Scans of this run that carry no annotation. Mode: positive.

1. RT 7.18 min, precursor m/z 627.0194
531.508 (58) 498.449 (33) 439.076 (33) 438.981 (100) 437.520 (31) 435.495 (46) 434.992 (46) 433.507 (35) 432.001 (31) 337.979 (31) 335.983 (56) 332.990 (36) 303.984 (34) 269.968 (31) 244.977 (34) 239.994 (37) 199.977 (36) 199.011 (30)

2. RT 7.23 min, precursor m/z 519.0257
425.521 (12) 425.023 (14) 424.007 (28) 423.512 (28) 423.009 (100) 372.988 (11) 346.959 (12) 335.998 (25) 331.033 (12) 328.073 (15) 326.997 (80) 326.067 (12) 239.983 (32) 235.987 (12) 230.980 (30) 205.997 (28) 204.997 (12) 196.988 (11)

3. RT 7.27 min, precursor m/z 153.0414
153.039 (94) 148.119 (38) 143.010 (100) 140.986 (48) 137.040 (27) 135.942 (34) 134.941 (81) 134.008 (72) 126.972 (81) 124.974 (31) 123.156 (30) 120.012 (49) 116.932 (31) 115.008 (42) 111.017 (33) 110.036 (39) 95.100 (48) 82.935 (48)

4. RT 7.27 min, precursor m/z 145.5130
143.979 (36) 142.988 (38) 142.967 (27) 135.974 (43) 134.976 (28) 133.980 (100) 126.970 (30) 126.019 (36) 125.972 (39) 124.974 (35) 119.047 (28) 115.001 (46) 111.002 (64) 108.962 (33) 106.967 (36) 100.934 (32) 97.960 (27) 56.955 (28)

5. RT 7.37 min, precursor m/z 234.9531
234.954 (82) 233.146 (37) 216.946 (80) 212.005 (45) 207.032 (54) 198.930 (47) 190.998 (37) 189.007 (100) 187.015 (38) 180.001 (80) 166.002 (40) 158.040 (38) 147.039 (37) 137.008 (44) 136.059 (37) 132.992 (37) 131.003 (44) 116.072 (39)

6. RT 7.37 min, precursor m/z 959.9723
957.993 (58) 946.134 (51) 932.604 (55) 893.361 (46) 878.948 (52) 833.855 (45) 812.541 (48) 763.950 (54) 712.800 (49) 699.522 (57) 649.484 (54) 639.927 (77) 580.937 (55) 577.988 (100) 493.056 (46) 440.102 (61) 279.104 (71) 165.050 (57)

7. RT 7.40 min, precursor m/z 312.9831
310.383 (35) 305.071 (37) 299.931 (36) 294.061 (36) 280.934 (39) 276.907 (37) 272.893 (36) 266.972 (50) 264.989 (35) 248.964 (100) 239.986 (37) 230.944 (54) 225.992 (41) 222.055 (41) 212.999 (37) 202.904 (34) 160.988 (34) 129.908 (39)

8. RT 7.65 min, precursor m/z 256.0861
253.963 (62) 246.098 (43) 236.948 (100) 234.988 (45) 234.948 (67) 218.940 (66) 214.118 (46) 208.023 (44) 200.951 (43) 199.929 (48) 196.061 (49) 186.013 (41) 178.984 (41) 175.052 (42) 154.028 (47) 149.908 (41) 149.045 (45) 99.053 (41)

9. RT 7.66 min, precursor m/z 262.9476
262.949 (57) 252.958 (62) 248.048 (46) 247.961 (49) 246.936 (53) 244.937 (100) 239.966 (49) 234.956 (72) 230.927 (52) 216.034 (48) 214.992 (46) 213.011 (47) 212.008 (50) 197.963 (46) 178.954 (52) 168.963 (55) 164.968 (79) 142.888 (45)

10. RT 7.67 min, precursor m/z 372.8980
370.006 (33) 354.884 (57) 354.296 (33) 350.854 (33) 336.869 (100) 327.001 (42) 326.656 (34) 326.102 (34) 298.033 (30) 288.144 (32) 271.001 (30) 252.121 (36) 206.037 (35) 190.100 (30) 183.079 (42) 168.953 (30) 150.971 (33) 137.984 (35)

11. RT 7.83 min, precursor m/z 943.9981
943.991 (100) 936.981 (12) 920.106 (10) 888.814 (13) 854.909 (11) 845.759 (16) 831.949 (14) 811.662 (14) 811.492 (12) 796.349 (14) 786.905 (14) 734.058 (10) 724.607 (12) 709.072 (12) 676.598 (11) 613.988 (15) 407.146 (12) 403.108 (10)

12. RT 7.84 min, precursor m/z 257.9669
248.948 (48) 248.140 (46) 247.048 (51) 239.121 (55) 238.972 (47) 236.943 (100) 222.953 (61) 211.998 (65) 191.950 (61) 188.967 (50) 183.101 (49) 180.052 (46) 170.012 (57) 168.006 (65) 164.965 (56) 163.961 (45) 145.016 (56) 103.947 (47)

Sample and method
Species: Mus musculus
Mass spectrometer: maXis
Material: feces
Project: Autism MIA mouse model 20140808
